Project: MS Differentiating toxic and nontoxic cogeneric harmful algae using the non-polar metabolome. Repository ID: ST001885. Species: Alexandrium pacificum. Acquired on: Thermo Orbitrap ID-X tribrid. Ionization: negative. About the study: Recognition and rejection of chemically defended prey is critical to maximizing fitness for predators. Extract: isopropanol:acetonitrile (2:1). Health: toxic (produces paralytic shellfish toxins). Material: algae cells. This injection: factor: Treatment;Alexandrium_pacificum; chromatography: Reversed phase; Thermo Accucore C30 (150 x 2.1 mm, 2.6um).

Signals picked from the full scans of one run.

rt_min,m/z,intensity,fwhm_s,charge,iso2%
6.47,566.559,3.6e5,15,-,-
6.47,901.693,3.6e5,4,1,-
6.47,507.516,3.5e5,6,-,-
6.47,637.577,3.2e5,7,1,-
6.47,1236.022,3.0e5,4,1,-
6.47,1263.022,2.8e5,2,-,-
6.47,859.740,2.6e5,8,1,-
6.47,1047.715,2.6e5,4,1,78
6.47,920.801,2.4e5,12,1,-
6.47,945.813,2.3e5,20,1,-
6.47,873.756,2.2e5,10,-,-
6.47,933.777,2.0e5,10,-,-
6.47,779.714,1.9e5,12,-,-
6.48,749.703,1.4e6,8,1,-
6.48,619.567,1.2e6,6,1,-
6.48,747.687,1.2e6,8,1,-
6.48,710.594,8.3e5,4,1,-
6.48,719.583,8.1e5,3,1,-
6.48,551.542,8.0e5,12,1,-
6.48,833.761,6.6e5,22,1,-
6.48,875.771,6.5e5,12,1,-
6.48,861.755,5.8e5,10,-,-
6.48,791.714,5.7e5,15,1,-
6.48,639.520,5.5e5,3,-,-
6.48,677.609,4.9e5,10,1,-
6.48,709.562,4.8e5,4,1,-
6.48,773.739,4.6e5,9,-,-
6.48,293.176,4.3e5,13,-,-
6.48,689.645,4.2e5,9,1,-
6.48,583.522,3.9e5,3,-,-
6.48,775.755,3.8e5,9,-,-
6.48,564.544,3.7e5,6,-,-
6.48,933.813,3.7e5,17,1,-
6.48,481.463,3.5e5,4,-,-
6.48,819.709,3.5e5,8,-,-
6.48,863.772,3.4e5,12,1,-
6.48,961.845,3.4e5,11,1,-
6.48,550.530,3.3e5,16,-,-
6.48,591.572,3.2e5,10,1,-
6.48,649.577,3.2e5,7,-,-
